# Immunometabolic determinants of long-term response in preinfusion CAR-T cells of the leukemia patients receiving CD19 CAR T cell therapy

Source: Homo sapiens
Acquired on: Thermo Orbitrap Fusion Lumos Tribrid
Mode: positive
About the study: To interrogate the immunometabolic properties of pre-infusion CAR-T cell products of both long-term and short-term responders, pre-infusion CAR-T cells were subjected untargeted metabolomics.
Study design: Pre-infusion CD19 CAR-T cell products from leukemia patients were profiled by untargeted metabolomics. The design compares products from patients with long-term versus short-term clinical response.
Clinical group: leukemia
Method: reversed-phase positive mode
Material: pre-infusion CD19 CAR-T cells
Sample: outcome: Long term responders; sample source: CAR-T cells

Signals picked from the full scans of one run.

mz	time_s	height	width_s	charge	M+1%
520.509	604	2.1e5	15	-	-
391.203	605	1.5e6	5	1	23
123.080	605	4.8e5	9	-	-
609.935	606	4.9e5	6	2	61
496.421	606	2.0e5	4	-	-
123.079	606	1.1e6	5	-	-
598.945	606	8.4e5	6	2	70
124.091	606	1.9e5	9	-	-
313.274	607	4.7e5	3	-	-
1196.880	607	4.2e5	6	1	82
976.620	607	2.8e5	6	1	65
612.413	607	1.6e5	4	-	-
354.337	608	9.2e5	5	1	23
167.129	608	6.3e5	5	-	-
140.118	608	5.5e5	4	-	-
155.129	608	4.6e5	4	-	-
180.124	608	3.7e5	4	-	-
169.145	608	2.7e5	4	-	-
181.145	608	2.5e5	4	-	-
208.156	608	2.0e5	4	-	-
193.145	608	1.8e5	5	-	-
220.156	608	1.7e5	14	-	-
221.151	608	1.6e5	3	-	-
152.118	609	4.6e5	5	-	-
194.140	609	3.7e5	4	-	-
125.107	609	3.2e5	5	-	-
123.092	609	2.7e5	6	-	-
484.437	609	1.6e5	6	-	-
138.102	609	1.2e6	9	-	-
512.468	609	6.6e5	2	-	-
630.494	609	5.4e5	6	-	-
693.531	609	3.8e5	10	2	87
924.270	609	3.7e5	5	-	-
164.118	609	3.4e5	5	-	-
854.407	609	3.1e5	4	-	-
125.082	609	2.7e5	18	-	-
1073.308	609	2.7e5	5	-	-
107.060	609	2.6e5	25	-	-
672.526	609	2.5e5	4	-	-
268.131	609	2.5e5	3	-	-
